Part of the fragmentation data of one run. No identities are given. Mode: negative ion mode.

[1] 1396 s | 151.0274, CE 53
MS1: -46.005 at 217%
TALL (above 40% of base peak)	57.0015, 61.7521, 63.2362, 66.2690, 69.9004, 70.4846, 78.7418, 97.7053, 108.0148, 149.2675

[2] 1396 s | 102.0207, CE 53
TALL (above 40% of base peak)	50.4112, 54.6994, 55.9783, 61.2757, 77.6626

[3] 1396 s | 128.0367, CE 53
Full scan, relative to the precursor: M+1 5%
TALL (above 40% of base peak)	84.9438
MEDIUM (10-40%)	56.2288, 66.0073, 68.2580, 74.5676, 80.6413, 86.7119, 95.2422, 121.1413

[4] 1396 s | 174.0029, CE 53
TALL (above 40% of base peak)	61.9885
MEDIUM (10-40%)	128.0371
SHORT (below 10%)	50.9915, 59.8915, 134.1174

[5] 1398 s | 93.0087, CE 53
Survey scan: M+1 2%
TALL (above 40% of base peak)	53.6981, 58.8519, 63.3738, 71.9111, 72.6391

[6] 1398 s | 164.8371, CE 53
TALL (above 40% of base peak)	164.8373
MEDIUM (10-40%)	78.9594, 96.0484, 96.9613
SHORT (below 10%)	61.9885, 62.9219, 81.9913, 145.0699

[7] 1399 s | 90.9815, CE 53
TALL (above 40% of base peak)	54.0364, 60.9728, 73.0080

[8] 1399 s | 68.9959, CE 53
TALL (above 40% of base peak)	53.5260, 57.0672, 65.6007

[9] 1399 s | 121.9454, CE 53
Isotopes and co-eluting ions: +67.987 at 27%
TALL (above 40% of base peak)	61.9883
MEDIUM (10-40%)	90.9199, 91.9909, 96.9789

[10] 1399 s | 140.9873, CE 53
TALL (above 40% of base peak)	71.1296, 79.3007

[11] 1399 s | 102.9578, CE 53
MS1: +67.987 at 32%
TALL (above 40% of base peak)	50.0233, 59.0135, 60.9487, 65.0307, 66.9299, 68.0081, 74.0573, 79.0420, 80.0883, 80.9755, 82.0908, 85.0527, 87.0045, 87.9345, 88.9408, 89.9893, 91.9683, 95.8728, 97.0835

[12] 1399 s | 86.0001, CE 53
TALL (above 40% of base peak)	56.4657, 58.8081, 67.6713, 75.0002, 85.9999
MEDIUM (10-40%)	55.0540, 60.3756

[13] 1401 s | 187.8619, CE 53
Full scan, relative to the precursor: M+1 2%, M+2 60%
TALL (above 40% of base peak)	61.9884, 141.8694, 159.8800
SHORT (below 10%)	187.8626

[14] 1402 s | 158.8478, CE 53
TALL (above 40% of base peak)	54.1833, 55.4110, 141.2966, 158.8480
MEDIUM (10-40%)	53.4137

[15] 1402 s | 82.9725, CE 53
TALL (above 40% of base peak)	63.6662

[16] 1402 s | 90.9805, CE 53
TALL (above 40% of base peak)	50.3661, 57.3335, 67.7802, 71.8243, 72.1186, 72.8464, 73.0722, 73.7295

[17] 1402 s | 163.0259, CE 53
TALL (above 40% of base peak)	61.9884
MEDIUM (10-40%)	56.3117, 62.2630, 67.3287, 74.5305, 130.7522, 154.4928

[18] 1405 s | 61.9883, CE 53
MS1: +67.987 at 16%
TALL (above 40% of base peak)	61.9883

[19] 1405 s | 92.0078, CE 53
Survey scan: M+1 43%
TALL (above 40% of base peak)	57.0002, 67.8930, 86.1236, 87.1136

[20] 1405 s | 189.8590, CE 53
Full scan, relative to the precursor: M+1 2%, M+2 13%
TALL (above 40% of base peak)	61.9883, 143.8666, 161.8771
SHORT (below 10%)	189.8591

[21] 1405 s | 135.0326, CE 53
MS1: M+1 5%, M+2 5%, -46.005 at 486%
TALL (above 40% of base peak)	65.0146, 92.0263, 135.0327
MEDIUM (10-40%)	66.0100, 89.0253, 91.9901
SHORT (below 10%)	106.0295

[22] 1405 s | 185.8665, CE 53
TALL (above 40% of base peak)	61.9883, 139.8741, 157.8847
MEDIUM (10-40%)	57.9755, 91.9915, 116.0548, 161.2010, 171.1635

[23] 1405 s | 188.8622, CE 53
TALL (above 40% of base peak)	61.9884
MEDIUM (10-40%)	91.9928, 94.8682, 124.8928, 142.8702, 166.0320

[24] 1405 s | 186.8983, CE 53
TALL (above 40% of base peak)	61.9884, 122.8957
MEDIUM (10-40%)	91.9914
SHORT (below 10%)	120.8476

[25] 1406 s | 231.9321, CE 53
TALL (above 40% of base peak)	61.9883
MEDIUM (10-40%)	91.9903, 149.8267
SHORT (below 10%)	125.0989, 132.0262, 132.0551

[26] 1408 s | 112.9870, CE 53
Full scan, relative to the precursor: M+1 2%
TALL (above 40% of base peak)	68.9959
SHORT (below 10%)	112.9870

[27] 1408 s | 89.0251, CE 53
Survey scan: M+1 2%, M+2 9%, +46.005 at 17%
TALL (above 40% of base peak)	89.0252
SHORT (below 10%)	50.9603, 59.9796, 71.0139

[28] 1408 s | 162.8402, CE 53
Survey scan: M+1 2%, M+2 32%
TALL (above 40% of base peak)	162.8405
MEDIUM (10-40%)	61.9883
SHORT (below 10%)	87.0120, 140.9311

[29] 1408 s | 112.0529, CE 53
TALL (above 40% of base peak)	112.0531
MEDIUM (10-40%)	91.9895
SHORT (below 10%)	56.3192, 74.8324, 78.2156, 99.7777

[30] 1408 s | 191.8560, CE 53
TALL (above 40% of base peak)	61.9883
MEDIUM (10-40%)	145.8633, 163.8737, 191.8559
SHORT (below 10%)	54.9995, 63.9928, 70.0516, 172.0668

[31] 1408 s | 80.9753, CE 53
TALL (above 40% of base peak)	52.1613, 66.2364, 67.2997, 69.3641, 70.7076

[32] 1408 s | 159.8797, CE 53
TALL (above 40% of base peak)	61.9883, 141.8695, 159.8798
MEDIUM (10-40%)	60.0808, 61.0233, 127.1108

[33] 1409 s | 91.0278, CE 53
TALL (above 40% of base peak)	53.3459, 58.8440, 60.0787, 63.6252

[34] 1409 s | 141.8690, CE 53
TALL (above 40% of base peak)	55.9960, 81.0675, 91.9924, 140.1572

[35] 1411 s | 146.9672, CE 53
TALL (above 40% of base peak)	61.9884

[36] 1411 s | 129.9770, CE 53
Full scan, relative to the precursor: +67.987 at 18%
TALL (above 40% of base peak)	61.9883

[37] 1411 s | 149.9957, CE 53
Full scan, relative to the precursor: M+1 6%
TALL (above 40% of base peak)	50.5280, 77.4346, 80.9236, 81.0067, 91.9927, 93.7203, 98.7719, 122.8249

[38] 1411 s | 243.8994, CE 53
TALL (above 40% of base peak)	61.9883
SHORT (below 10%)	55.6932, 80.7541, 85.4151, 89.9266, 106.2020, 141.3033, 184.2567, 238.8512

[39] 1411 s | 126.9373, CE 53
TALL (above 40% of base peak)	82.9465
MEDIUM (10-40%)	65.9422, 76.2386, 99.6949, 111.6235

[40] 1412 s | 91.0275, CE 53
TALL (above 40% of base peak)	50.9305, 51.0793, 53.0120, 59.0497, 60.0198, 62.9838, 69.9274, 69.9404, 70.9799, 75.9988, 80.9858, 82.9887, 85.0392

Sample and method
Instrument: Thermo Q Exactive Orbitrap
Study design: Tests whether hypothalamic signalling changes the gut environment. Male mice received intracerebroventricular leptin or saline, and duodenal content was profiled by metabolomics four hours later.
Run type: pooled QC
This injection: material: Duodenum; treatment group: Quality Control; chromatography: HILIC; Merck SeQuant ZIC-HILIC (150 x 2.1 mm, 5 µm); sample source: Quality Control
Title: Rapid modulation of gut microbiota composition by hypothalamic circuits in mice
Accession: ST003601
